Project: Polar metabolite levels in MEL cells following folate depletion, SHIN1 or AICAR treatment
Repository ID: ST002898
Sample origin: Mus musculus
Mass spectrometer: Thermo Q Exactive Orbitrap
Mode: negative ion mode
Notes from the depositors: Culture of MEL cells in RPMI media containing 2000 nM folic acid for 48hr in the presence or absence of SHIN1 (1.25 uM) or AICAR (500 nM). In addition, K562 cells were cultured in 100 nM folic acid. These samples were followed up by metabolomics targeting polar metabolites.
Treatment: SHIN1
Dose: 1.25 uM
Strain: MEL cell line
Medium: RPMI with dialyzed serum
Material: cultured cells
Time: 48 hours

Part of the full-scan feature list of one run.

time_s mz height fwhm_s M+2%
134 188.056 1.6e6 6 -
134 289.056 1.5e6 7 -
134 169.062 1.3e6 6 -
136 202.035 1.9e6 10 -
136 237.124 1.2e6 10 -
137 228.015 4.1e6 13 1
137 115.076 3.6e6 6 -
137 212.020 1.6e6 13 -
137 221.066 1.4e6 29 -
137 526.164 1.2e6 6 -
140 99.009 3.6e6 13 -
140 183.041 2.3e6 12 -
142 145.014 1.1e6 13 -
144 240.051 2.3e6 22 -
144 201.040 1.3e6 19 -
144 182.046 1.2e6 17 14
146 193.025 1.0e6 14 -
152 153.030 1.4e6 13 -
160 275.040 2.4e6 17 2
160 91.022 2.2e6 10 4
162 125.035 6.3e7 11 -
165 229.035 1.1e6 19 -
166 192.066 6.3e6 27 -
166 245.030 5.4e6 17 2
166 204.051 1.9e6 20 -
166 169.062 1.8e6 13 -
167 256.046 3.1e6 20 -
169 129.019 2.1e6 20 -
172 144.030 5.1e6 20 -
172 84.009 1.8e6 20 -
172 161.009 1.7e6 24 -
172 186.040 1.4e6 27 -
172 101.024 1.2e6 39 -
176 105.019 1.8e7 10 1
178 105.019 1.9e7 10 1
178 155.046 5.8e6 14 -
178 75.009 1.5e6 22 -
178 128.035 1.2e6 11 -
179 133.014 1.3e6 19 -
179 286.056 1.1e6 37 -
180 94.980 5.5e6 34 -
180 367.051 1.4e6 11 9
182 190.035 3.7e6 20 -
182 114.019 2.7e6 21 -
182 172.025 1.4e6 16 -
183 205.035 1.9e7 14 2
183 173.009 2.4e6 13 -
185 129.019 1.4e7 14 1
185 157.014 1.2e7 14 1
185 99.009 2.3e6 14 -
185 115.003 1.6e6 19 -
185 85.029 1.1e6 13 -
185 143.035 1.1e6 7 -
185 142.998 1.0e6 13 -
186 419.063 1.6e7 11 4
186 418.067 4.0e6 11 -
186 405.048 1.1e6 13 -
188 121.029 5.7e6 16 -
188 231.031 1.0e6 10 -
189 174.040 9.0e6 21 1
189 101.032 1.7e6 6 -
189 303.035 1.6e6 16 -
189 367.088 1.2e6 26 4
190 162.903 5.4e6 11 66
192 285.025 1.5e6 17 -
193 158.009 5.7e6 20 1
193 297.072 1.0e6 26 -
195 259.045 1.0e7 16 2
195 119.035 2.2e6 7 -
195 353.049 1.8e6 16 5
195 110.024 1.1e6 14 -
199 89.024 4.2e6 6 -
199 117.019 2.0e6 6 -
199 130.998 1.8e6 20 -
199 215.019 1.3e6 16 -
200 187.024 4.5e7 17 1
200 111.008 4.1e6 19 -
200 185.056 3.0e6 26 2
200 159.030 2.5e6 17 -
200 283.057 2.4e6 21 2
200 186.017 2.1e6 19 -
203 321.063 3.1e6 13 3
205 89.024 1.6e7 6 -
205 383.046 2.0e6 19 4
206 105.019 3.8e6 14 -
208 191.019 1.0e7 21 2
208 119.035 6.6e6 21 -
208 72.993 1.1e6 21 -
209 135.030 4.0e7 13 1
209 117.019 2.2e7 11 1
209 161.009 1.5e7 11 1
209 99.009 1.1e7 13 1
209 71.014 4.6e6 11 -
209 235.045 2.0e6 10 -
209 307.084 2.0e6 14 -
212 135.056 1.2e6 27 -
213 395.046 1.1e7 17 3
213 105.019 3.7e6 9 -
213 315.035 2.5e6 27 -
213 379.068 2.0e6 19 -
213 429.052 1.9e6 20 5
215 153.067 3.7e6 16 -
215 121.040 1.9e6 10 -
215 155.994 1.4e6 26 -
215 154.014 1.3e6 14 -
215 219.014 1.0e6 20 -
216 212.020 2.7e6 16 -
218 145.014 9.0e6 41 -
218 111.056 8.0e6 7 -
218 202.012 3.3e6 20 -
218 123.056 2.7e6 17 -
218 127.003 1.4e6 20 -
219 203.019 4.5e7 21 1
219 188.020 8.6e6 26 -
219 363.074 2.2e6 6 -
219 335.079 1.9e6 6 -
219 392.047 1.7e6 17 6
219 424.073 1.3e6 19 -
220 316.067 6.7e6 34 2
220 115.003 1.6e6 26 -
220 407.046 9.9e5 16 -
222 94.980 5.9e6 53 -
222 250.056 2.2e6 34 -
223 425.057 1.5e6 16 -
227 345.046 3.3e6 23 -
227 334.078 3.0e6 36 -
230 129.019 4.8e6 16 -
230 175.024 3.0e6 34 -
232 133.014 1.4e6 19 -
233 75.009 3.2e6 7 -
236 215.067 6.3e6 17 1
238 185.009 7.1e6 20 2
238 94.980 5.8e6 27 -
238 220.046 4.7e6 54 -
238 144.030 2.7e6 33 -
242 75.009 2.0e7 6 -
242 103.003 1.3e7 9 -
243 160.025 2.3e6 53 -
246 128.035 1.1e6 16 -
249 75.009 5.9e7 7 -
249 156.030 4.6e6 46 -
249 200.020 1.7e6 43 -
249 245.030 1.2e6 26 -
253 75.009 7.7e7 6 -
253 346.078 2.0e6 37 3
255 130.998 2.0e6 10 -
255 409.079 1.2e6 14 -
256 103.003 5.8e7 11 -
258 321.063 1.0e6 17 -
259 89.024 7.1e6 11 -
259 76.012 2.8e6 6 -
259 330.046 1.1e6 19 -
262 104.007 2.9e6 13 -
262 141.067 2.3e6 17 2
262 72.993 1.8e6 9 -
266 154.998 4.5e6 24 2
266 133.014 3.8e6 10 -
268 75.009 1.6e8 9 1
268 103.003 1.0e8 21 1
268 130.998 4.2e6 21 -
268 215.067 4.0e6 17 -
268 219.014 4.0e6 21 -
268 422.094 3.7e6 40 4
268 142.998 2.9e6 21 -
268 203.019 2.5e6 6 -
268 277.020 1.8e6 27 -
268 153.990 1.4e6 26 -
268 157.014 1.0e6 13 -
270 75.011 1.1e6 17 -
272 71.014 2.3e6 10 -
273 89.024 2.6e7 10 -
273 409.026 1.4e6 13 -
273 75.007 1.1e6 20 -
276 72.993 1.0e7 10 -
277 89.024 5.4e7 6 -
277 74.001 3.0e6 9 -
277 251.040 1.1e6 18 -
279 99.009 2.8e6 16 -
280 189.004 2.3e7 17 2
280 133.014 1.3e7 17 1
280 379.015 8.9e6 14 4
280 411.041 5.3e6 18 4
283 89.024 6.8e7 7 1
283 363.037 2.3e7 21 3
283 149.045 1.4e7 21 -
283 72.993 1.3e7 9 1
283 161.009 6.7e6 18 -
283 362.041 6.0e6 20 -
283 115.003 4.0e6 6 -
283 291.052 1.3e6 23 -
283 243.012 1.2e6 28 -
283 419.027 1.0e6 14 -
285 117.019 6.5e7 20 1
285 221.030 5.0e7 21 2
285 443.067 2.2e7 23 4
285 71.014 9.3e6 18 -
285 135.030 6.6e6 23 -
285 465.049 4.5e6 26 -
285 218.103 4.0e6 26 -
285 186.040 2.6e6 18 -
285 110.975 1.7e6 10 -
286 89.024 5.6e7 10 1
286 99.008 3.6e6 7 -
286 190.035 2.3e6 28 -
286 101.024 2.3e6 7 -
287 451.053 2.7e7 20 4
287 450.057 6.9e6 18 -
287 115.003 5.5e6 11 1
287 335.062 2.1e6 31 -
287 564.089 1.0e6 20 -
289 137.035 1.1e6 6 -
292 261.042 5.0e6 20 2
292 101.024 3.0e6 14 -
292 260.046 1.1e6 19 -
293 275.021 5.8e6 6 -
293 164.071 5.0e6 14 -
293 565.085 4.2e6 21 -
293 250.056 2.6e6 34 -
293 480.079 2.4e6 17 -
293 142.014 2.3e6 17 -
293 173.009 2.2e6 29 -
293 274.025 1.6e6 6 -
293 421.042 1.5e6 26 -
293 345.027 1.3e6 6 -
293 391.032 1.1e6 14 -
295 174.099 8.9e6 16 -
295 137.035 1.7e6 16 -
296 94.980 6.0e6 41 -
297 128.035 1.5e6 51 -
305 82.954 2.7e6 10 -
307 105.019 4.0e6 46 -
310 84.951 1.2e6 22 -
312 82.954 3.6e6 14 -
312 247.063 1.7e6 6 -
312 146.046 1.3e6 63 -
313 128.035 1.8e6 39 -
313 202.035 1.1e6 50 -
322 94.980 5.4e6 19 -
322 334.078 1.2e6 46 -
323 171.077 3.6e6 16 -
325 289.037 1.5e6 14 -
326 147.030 5.9e6 16 1
329 316.067 3.4e6 52 -
329 127.051 2.5e6 14 -
329 109.040 1.8e6 14 -
329 319.047 1.3e6 13 -
330 130.087 1.5e7 19 -
332 137.104 6.1e6 19 -
346 89.024 8.1e6 38 1
346 117.019 4.7e6 6 -
346 221.030 3.6e6 6 -
346 115.003 2.8e6 51 -
346 261.042 1.7e6 6 -
346 128.035 1.7e6 26 -
346 319.047 1.2e6 6 -
362 133.014 1.0e6 30 -
372 177.040 1.1e6 88 -
374 129.019 8.8e6 24 1
374 111.008 1.8e6 22 -
374 190.035 1.6e6 33 -
375 147.030 1.7e6 40 -
375 347.025 1.5e6 26 3
377 191.019 5.9e6 56 -
377 200.020 4.5e6 56 -
377 392.047 2.9e6 32 4
377 233.030 1.8e6 54 -
377 142.998 1.7e6 32 -
377 99.009 1.6e6 36 -
377 112.988 1.2e6 30 -
377 363.037 1.2e6 37 54
378 89.024 4.1e6 19 -
380 355.051 2.9e6 43 3
382 254.015 4.9e6 65 2
382 128.035 1.0e6 10 -
384 163.024 9.3e6 70 -
384 201.088 2.5e6 16 -
434 269.077 7.8e6 11 -
434 307.067 1.2e6 14 -
436 159.029 1.9e7 9 -
436 128.035 1.8e7 11 -
436 375.056 1.2e7 9 -
436 173.009 5.1e6 29 -
436 157.014 3.2e6 9 -
436 122.085 1.9e6 16 -
436 185.009 1.7e6 9 30
436 116.071 1.7e6 16 -
436 250.056 1.3e6 11 -
436 146.009 1.3e6 9 -
436 260.040 1.2e6 11 -
439 187.024 3.6e8 9 1
439 159.010 5.4e7 9 1
439 154.998 4.0e7 9 1
439 75.009 3.9e7 7 1
439 169.014 2.2e7 11 -
439 127.003 1.5e7 9 -
439 158.014 1.3e7 9 17
439 89.024 5.4e6 9 -
439 363.056 4.4e6 11 -
439 186.017 4.1e6 11 -
439 111.008 3.5e6 11 -
439 223.045 3.1e6 9 -
439 99.008 2.4e6 7 -
439 271.026 2.0e6 9 -
439 147.030 2.0e6 21 -
439 88.004 1.9e6 11 -
439 141.019 1.7e6 11 -
439 124.988 1.6e6 11 -
439 143.035 1.6e6 11 -
439 307.047 1.5e6 9 -
439 98.001 1.5e6 9 -
439 173.026 1.4e6 9 -
439 259.026 1.2e6 7 -
439 101.024 1.1e6 16 -
439 132.030 1.1e6 9 -
439 207.050 1.1e6 9 -
439 94.980 1.1e6 11 -
439 399.078 1.0e6 7 -
439 275.040 1.0e6 11 -
439 189.003 1.0e6 11 -
439 83.014 1.0e6 11 -
441 175.024 7.1e7 9 1
441 142.998 1.3e7 14 -
441 176.020 3.1e6 14 -
441 304.067 2.8e6 14 -
441 203.019 2.3e6 14 -
441 337.041 2.0e6 11 -
441 174.017 1.6e6 9 -
441 352.052 1.2e6 11 -
441 351.056 1.1e6 9 -
443 161.009 7.0e6 11 -
443 375.037 1.2e6 9 -
446 115.003 3.3e7 9 1
446 114.056 9.3e6 14 -
446 104.035 3.1e6 11 -
446 130.998 1.8e6 11 -
446 120.070 1.7e6 14 -
448 191.019 2.2e7 14 1
448 129.019 1.2e7 14 1
448 391.032 3.0e6 9 -
448 383.046 1.8e6 11 -
450 228.998 2.7e6 11 -
452 145.014 4.6e6 21 -
452 94.980 4.3e6 18 -
452 205.035 3.3e6 11 -
452 305.032 3.2e6 11 -
452 245.077 2.1e6 16 -
455 180.066 4.1e6 11 -
455 174.040 1.8e6 16 -
455 261.061 1.7e6 18 -
455 217.035 1.4e6 11 -
457 190.093 4.2e6 14 -
459 105.019 3.8e8 7 -
462 105.023 3.3e6 14 -
462 105.048 1.0e6 11 -
464 218.035 3.1e7 18 -
464 253.002 7.2e6 14 4
464 341.018 5.4e6 11 3
464 107.023 4.1e6 14 -
464 105.016 3.0e6 11 -
464 75.009 2.9e6 16 -
464 234.991 1.3e6 14 -
466 219.031 1.3e8 18 2
466 105.014 1.1e6 16 -
468 105.019 2.8e8 7 -
468 350.072 2.5e6 21 -
468 206.030 2.0e6 27 -
471 87.020 4.8e6 9 -
471 352.088 3.3e6 39 -
471 275.040 1.4e6 16 -
473 94.980 4.8e6 23 -
473 233.030 3.0e6 14 -
473 320.043 1.3e6 16 -
473 347.042 1.1e6 14 -
478 330.046 1.2e7 16 3
478 190.035 6.3e6 25 -
480 130.014 5.4e6 25 -
482 115.003 2.2e6 11 -
484 116.983 1.2e6 9 -
487 261.025 1.3e7 16 2
487 88.004 1.1e7 14 -
487 249.042 6.6e6 21 -
487 287.021 3.9e6 11 -
487 202.035 2.2e6 48 -
487 161.009 1.9e6 32 -
487 403.555 1.2e6 11 -
489 317.032 2.3e7 11 2
489 316.035 6.0e6 11 -
489 129.019 4.8e6 21 -
489 345.027 3.2e6 9 -
489 124.988 2.4e6 16 -
489 99.009 2.2e6 18 -
489 248.045 1.7e6 21 -
489 277.037 1.4e6 16 -
489 405.048 1.4e6 14 -
489 170.993 1.4e6 14 -
489 204.014 1.3e6 16 -
489 127.003 1.3e6 14 -
489 204.999 1.1e6 14 -
489 287.051 1.1e6 16 -
489 323.042 1.1e6 16 -
